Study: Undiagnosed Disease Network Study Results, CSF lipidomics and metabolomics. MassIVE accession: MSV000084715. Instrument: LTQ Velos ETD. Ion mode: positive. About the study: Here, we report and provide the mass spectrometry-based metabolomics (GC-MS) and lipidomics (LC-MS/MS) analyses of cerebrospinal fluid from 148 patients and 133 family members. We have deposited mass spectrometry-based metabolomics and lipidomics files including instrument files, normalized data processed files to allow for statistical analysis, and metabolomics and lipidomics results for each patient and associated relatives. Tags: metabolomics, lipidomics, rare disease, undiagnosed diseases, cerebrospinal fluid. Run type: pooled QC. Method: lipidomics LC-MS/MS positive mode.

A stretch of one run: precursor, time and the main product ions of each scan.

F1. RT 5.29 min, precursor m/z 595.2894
strong (>30%): 425.1123 481.1743
medium (5-30%): 121.0283 213.0542 245.0917 409.1065 537.2621 539.2286
weak (<5%): 501.1367 502.1343

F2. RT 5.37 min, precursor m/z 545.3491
strong (>30%): 244.9998 419.1519
medium (5-30%): 357.2002 415.1984 485.0426 487.2909 489.0714 509.0873 527.2446 528.2490
weak (<5%): 429.3369 486.1921 536.4886

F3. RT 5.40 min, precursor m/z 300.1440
strong (>30%): 282.3277 283.2631 300.1420
medium (5-30%): 168.0743 215.0465 244.0419
weak (<5%): 128.0288 159.1758 190.1880 203.7830 214.1861 238.1814 239.9081 240.7789 253.2709 254.2923 258.1675 259.0492 264.2915 267.2231 268.2330 281.1386

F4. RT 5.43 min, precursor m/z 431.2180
strong (>30%): 245.0598 375.1392
medium (5-30%): 301.0909 313.1326

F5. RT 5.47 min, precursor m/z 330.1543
strong (>30%): 186.1522 268.3092 270.2202 311.2315 312.2422 313.2398
medium (5-30%): 100.1388 118.1255 145.1724 171.0157 207.1904 213.0290 219.1072 255.2476 256.2999 258.1250 272.1576 283.2397 284.1862 288.2384 294.2606 298.3625

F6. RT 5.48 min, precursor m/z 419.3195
strong (>30%): 163.1167 191.0895 192.0955 209.1221
medium (5-30%): 162.1105 190.0833 373.3146
weak (<5%): 133.0841

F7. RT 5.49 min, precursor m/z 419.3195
strong (>30%): 209.1118
medium (5-30%): 163.0997 191.0917 192.0935 208.1632 372.3207 373.3162 400.3447 401.3374 410.8059

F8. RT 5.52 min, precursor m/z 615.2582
strong (>30%): 555.1398 557.1251 598.4629
medium (5-30%): 341.3521 416.0253 467.0207 517.2272 525.9014 526.7592 528.1735 530.0838 539.3078 552.3817 558.0428 559.2448 573.1884 577.2736 579.2314 585.5120 596.5795 597.4858 606.9922

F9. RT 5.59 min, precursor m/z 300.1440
strong (>30%): 240.2676 282.2701 283.2306
medium (5-30%): 97.0150 106.0736 111.0678 150.1953 168.0334 200.1239 202.1150 212.1089 213.2503 241.1465 243.0534 254.1864 255.1411 259.0988 264.2136 284.1626
weak (<5%): 180.0881 207.0133 209.9321

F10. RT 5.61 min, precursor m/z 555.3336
strong (>30%): 107.0741 223.9379 305.1539 313.8557 375.1717 390.1717 431.2311 461.5095 527.4332

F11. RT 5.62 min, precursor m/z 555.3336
strong (>30%): 487.3096 495.0878 497.1456 537.2009 538.3990 546.7912
medium (5-30%): 430.0789 457.1599 465.3561 471.2412 482.2389 483.0800 496.2287 511.2749 513.1477 519.1095 520.2208 523.3243 525.1109 535.3072 547.4634 549.2801

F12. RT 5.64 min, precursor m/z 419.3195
strong (>30%): 163.1167 191.0894 192.0955 209.1221
medium (5-30%): 162.1105 190.0833 373.3146
weak (<5%): 133.0839 372.3085

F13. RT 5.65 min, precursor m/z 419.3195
strong (>30%): 209.0689
medium (5-30%): 163.1032 191.0482 192.0472 208.1187 372.2616 373.2478 400.3144 401.2598

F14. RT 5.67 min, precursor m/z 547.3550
strong (>30%): 487.2295 529.1971 530.2869 538.2184
medium (5-30%): 237.1403 488.2209 489.2213 511.2610 538.9050
weak (<5%): 219.1963

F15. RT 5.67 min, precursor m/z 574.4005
strong (>30%): 516.2308
medium (5-30%): 133.0851 174.9451 182.0942 249.2751 310.1097 361.4477 554.7708

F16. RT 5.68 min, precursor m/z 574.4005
strong (>30%): 516.2290 556.4400 557.3677 574.4039
medium (5-30%): 310.9288 411.7749 472.1296 475.9769 487.3830 488.4450 514.2573 515.2746 517.3188 520.4760 524.8189 538.0344 539.1813 544.3192 565.3103 566.0996
weak (<5%): 447.0628 503.0983

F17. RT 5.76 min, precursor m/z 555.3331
strong (>30%): 495.3658 496.6036 497.3428 536.4843 537.2894 538.3318 546.6738
medium (5-30%): 186.0770 229.2693 309.1400 353.2996 415.3587 457.3058 467.4349 487.4321 511.2999 512.5311 514.1826 519.6583 520.3879 523.9618 547.5491

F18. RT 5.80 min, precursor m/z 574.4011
strong (>30%): 133.0864 516.2322
medium (5-30%): 99.9263 263.0306 346.3291 385.1080 541.5083

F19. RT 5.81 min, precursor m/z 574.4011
strong (>30%): 556.4043 557.4008
medium (5-30%): 432.2997 488.2925 515.0956 516.2116 517.1657 529.0789 531.8824 538.1879 555.7129 565.0896
weak (<5%): 514.2140 530.2447 539.1342

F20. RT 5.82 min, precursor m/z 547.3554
strong (>30%): 530.3465 538.1766 538.8444
medium (5-30%): 475.2192 487.2316 488.3237 529.3594

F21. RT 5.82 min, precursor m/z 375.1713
strong (>30%): 263.0467 319.1091 375.1720

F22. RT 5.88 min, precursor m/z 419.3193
strong (>30%): 163.1166 191.0894 192.0954 209.1220
medium (5-30%): 162.1104 190.0832 373.3146
weak (<5%): 133.0838 372.3087

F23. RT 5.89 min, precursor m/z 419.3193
strong (>30%): 209.0941
medium (5-30%): 163.1306 191.0883 192.0831 208.2156 372.3348 373.2867 400.3462 401.2999

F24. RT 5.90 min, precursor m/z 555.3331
strong (>30%): 487.3741 495.3013 497.0583 499.3284 537.3431 538.4216 546.4821
medium (5-30%): 297.3188 309.2799 347.2784 395.2417 399.0049 451.4638 453.4131 457.2625 478.7197 488.3509 492.7773 509.2699 519.2962 525.2886 539.2023

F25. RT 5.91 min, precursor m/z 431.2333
strong (>30%): 319.1090 375.1717
medium (5-30%): 263.0464

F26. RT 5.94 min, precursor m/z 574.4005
strong (>30%): 100.1049 144.1631 173.8060 228.1125 260.9114 273.1205 319.2359 342.1301 516.2303 543.6314

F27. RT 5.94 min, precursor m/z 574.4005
strong (>30%): 516.1750 556.4092 574.4058
medium (5-30%): 300.0452 420.4993 432.2446 451.5150 487.1971 488.2482 521.1389 529.5744 532.2566 540.3353 542.1536 555.4490 557.3267 565.0058
weak (<5%): 501.7417 514.2632 517.4528 528.1537 566.0830

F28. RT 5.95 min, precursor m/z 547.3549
strong (>30%): 487.1747 529.3406 530.3923 538.1537
medium (5-30%): 237.1920 431.1751 473.4415 475.4474 488.3983 489.2743 491.0941 528.2346 531.3381 538.8632
weak (<5%): 421.2086 509.1882 515.2057

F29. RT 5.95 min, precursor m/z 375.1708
strong (>30%): 263.0466 319.1091 375.1720

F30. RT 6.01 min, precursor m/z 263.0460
strong (>30%): 245.2329
medium (5-30%): 135.1351 149.0687 163.1730 165.0470 183.0878
weak (<5%): 167.1749 185.0512 189.2062

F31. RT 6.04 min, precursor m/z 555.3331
strong (>30%): 255.2554 457.2484 487.2737 495.0779 533.1409 537.3672 538.4632 546.8195
medium (5-30%): 173.2177 337.3586 369.0867 388.2791 422.2047 465.0998 467.0167 488.2851 494.2815 496.0156 497.3047 513.0012 515.1808 525.3646

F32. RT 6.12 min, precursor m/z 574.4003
strong (>30%): 119.8454 201.0036 284.9661 413.6748 420.4869

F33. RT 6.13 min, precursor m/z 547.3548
strong (>30%): 487.1924 529.3723 530.3420
medium (5-30%): 488.2664 491.2303 504.8427 528.3364 538.2039 538.8403
weak (<5%): 415.1309 489.1853 509.0631 511.1953

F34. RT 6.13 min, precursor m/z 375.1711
strong (>30%): 263.0467 319.1091 375.1720

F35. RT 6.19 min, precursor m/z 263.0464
strong (>30%): 245.1339
medium (5-30%): 135.1717 149.1113 163.2068 165.0525 183.0006 184.9696 203.1851
weak (<5%): 132.1205

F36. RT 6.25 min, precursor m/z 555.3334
strong (>30%): 487.3897 547.1024
medium (5-30%): 264.1924 264.9458 342.2633 390.1274 425.3531 431.1369 442.2097 483.3797 488.3792 489.2440 491.3157 496.4521 497.4304 499.5593 513.1336 514.5510 519.1876
weak (<5%): 258.0137 512.3130 538.4682

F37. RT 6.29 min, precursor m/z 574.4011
strong (>30%): 565.2733 565.8882
medium (5-30%): 484.5594 488.2165 538.2056 556.5099 557.3260 566.5936
weak (<5%): 487.5026 497.5115 551.2070 554.1214

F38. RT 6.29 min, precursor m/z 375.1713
strong (>30%): 319.1091 375.1719
medium (5-30%): 263.0466

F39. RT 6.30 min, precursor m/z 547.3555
strong (>30%): 487.2922 488.3892 529.3696 530.4144
medium (5-30%): 237.2934 404.3102 489.3390 491.3055 538.3710
weak (<5%): 135.1274 219.2341 303.3344 477.2110

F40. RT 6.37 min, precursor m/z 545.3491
strong (>30%): 311.3324 485.2103 486.3935 487.4277 527.2666 528.3513 535.7829
medium (5-30%): 184.2040 227.1372 315.2789 319.2672 345.1421 353.3769 359.2844 407.3576 419.5150 454.2080 461.1983 472.4094 489.1705 510.8337 545.3491

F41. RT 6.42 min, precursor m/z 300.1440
strong (>30%): 264.3025 282.2522 283.2577
medium (5-30%): 106.1446 168.0517 172.1492 174.1735 184.1027 190.1197 197.1516 199.2196 208.1790 240.1463 241.0497 256.9768 258.1014 263.0117 268.2094 272.0957
weak (<5%): 120.1294 123.0322 242.3039

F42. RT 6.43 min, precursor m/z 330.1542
strong (>30%): 268.2366 330.1508
medium (5-30%): 186.0558 269.2422 270.2112 312.2795
weak (<5%): 311.1769

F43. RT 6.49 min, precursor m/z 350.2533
strong (>30%): 171.1198
medium (5-30%): 115.0936 133.1042 143.0886 218.1569 350.2539
weak (<5%): 117.0729

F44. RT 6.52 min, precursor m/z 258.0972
strong (>30%): 240.2101 241.1386
medium (5-30%): 62.0878 95.1256 109.1372 133.1351 135.1256 147.1036 181.1063 183.2224 184.2204 187.2343 198.0745 198.8821 200.0284 201.2163 202.1413 212.1942 215.1693 216.1575 230.0706 239.2254

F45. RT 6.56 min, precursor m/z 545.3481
strong (>30%): 184.0167 527.2867
medium (5-30%): 185.0210 485.1279 486.1939 487.1622 526.4156 528.3326

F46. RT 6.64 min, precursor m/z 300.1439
strong (>30%): 168.0586 197.2398 240.0261 257.1888 264.3333 283.2567
medium (5-30%): 97.0916 126.0718 127.1446 156.1180 170.1681 174.0995 175.0432 180.0727 227.9947 238.8802 241.1350 243.1623 258.0748 259.0471 263.2063 285.1795

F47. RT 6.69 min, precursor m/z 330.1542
strong (>30%): 186.1201 187.1315 269.2247 270.2147
medium (5-30%): 130.1102 145.0741 188.0532 227.1564 255.1823 258.0459 268.2301 272.1028 311.2635 312.2692 313.1921
weak (<5%): 189.0987 213.1411 237.2799 256.1820 271.1995

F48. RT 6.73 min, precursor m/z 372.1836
strong (>30%): 354.2560
medium (5-30%): 143.9739 186.0168 255.2877 312.1499 336.3011 337.2854 340.2532 355.1803

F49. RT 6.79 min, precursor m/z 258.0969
strong (>30%): 198.1136 201.1989 214.1656 240.2213 241.2164
medium (5-30%): 61.9225 90.0903 97.0368 101.0788 108.9384 133.1305 147.1542 173.1969 183.1429 186.1105 200.0750 202.0890 212.1711 213.0987 217.1729 222.0510 230.2313

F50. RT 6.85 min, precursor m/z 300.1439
strong (>30%): 264.2508 283.2174
medium (5-30%): 95.0414 168.1970 183.1887 210.1364 220.2314 225.0148 240.1745 240.9397 242.2999 250.2831 254.2238 258.2985 260.1862 282.1349 284.0108 285.2726
weak (<5%): 257.0783

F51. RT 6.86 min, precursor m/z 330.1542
strong (>30%): 145.1919 186.1340 268.2604 270.2859 312.2563
medium (5-30%): 102.0838 130.0988 187.1897 207.2215 229.2371 238.2773 255.2660 258.1803 269.2538 272.3143 273.2016 274.1166 281.0297 287.9317 301.6745 311.2737 313.2022

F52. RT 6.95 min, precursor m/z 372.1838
strong (>30%): 143.0996 144.0655 340.2755 354.2856 355.3145
medium (5-30%): 145.0023 184.2220 186.0978 228.1190 260.1441 269.3008 282.2838 283.2965 304.2680 311.3403 312.2277 313.1372 316.1815 329.2430 337.3123 339.2858 356.1448

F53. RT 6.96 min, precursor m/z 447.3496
strong (>30%): 163.1165 191.0894 192.0949 193.0993 209.1220 210.1260
medium (5-30%): 129.0658 131.0561 148.0826 162.1103 164.1204 190.0833 401.3437 402.3504

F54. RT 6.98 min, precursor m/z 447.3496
strong (>30%): 209.1147 210.0750 429.3596 430.3570
medium (5-30%): 129.0632 131.0284 163.0997 191.0846 192.0702 193.0501 401.3256 402.3390 428.3106 431.4419
weak (<5%): 400.3291

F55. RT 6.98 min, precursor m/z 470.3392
strong (>30%): 470.3389
medium (5-30%): 232.1104
weak (<5%): 170.0645 185.0987 186.1049 214.0777 215.0836 231.1041 329.1723 453.5114

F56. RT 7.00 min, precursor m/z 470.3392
strong (>30%): 232.1458 453.3312
medium (5-30%): 329.1789 370.7770 385.1719 410.0802 411.1635 412.2448 451.3222 452.3184 461.8099
weak (<5%): 186.1305 434.1383

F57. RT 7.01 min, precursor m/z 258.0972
strong (>30%): 240.2721 241.1422
medium (5-30%): 83.0672 151.1310 173.0984 186.0932 198.1169 199.0887 200.0789 201.1686 215.1807 222.2552 230.1056 244.0462
weak (<5%): 109.1326 144.9855 187.1904 215.9767

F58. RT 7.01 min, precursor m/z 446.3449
strong (>30%): 162.1105 191.0894 208.1159
medium (5-30%): 190.0833 400.3397
weak (<5%): 161.1042

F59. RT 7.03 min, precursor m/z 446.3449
strong (>30%): 208.0500 428.3649
medium (5-30%): 162.1140 190.0951 191.0819 400.3128 427.3991 429.4718

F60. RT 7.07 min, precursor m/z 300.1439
strong (>30%): 228.2165 241.2964 264.2668 282.2192 283.1247
medium (5-30%): 90.1159 122.0034 168.0922 170.1774 189.1553 206.1254 207.1521 212.2493 221.2433 226.1081 235.9824 240.1192 242.1669 243.2900 258.9438 268.2307 271.2344

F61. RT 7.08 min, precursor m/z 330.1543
strong (>30%): 145.1678 186.0971 268.3366 270.2275 312.3601
medium (5-30%): 102.1237 130.1496 133.1044 197.1301 207.1082 254.2701 255.2573 258.1156 269.3163 271.1502 272.0410 274.1744 281.2433 287.2933 294.7586 311.3018 313.2769

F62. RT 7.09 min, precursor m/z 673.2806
strong (>30%): 561.1562 617.2195
medium (5-30%): 198.9922 331.0861 387.1486 505.0944 673.2838

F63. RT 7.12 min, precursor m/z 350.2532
strong (>30%): 171.1198
medium (5-30%): 115.0936 133.1043 143.0887 218.1570 350.2539
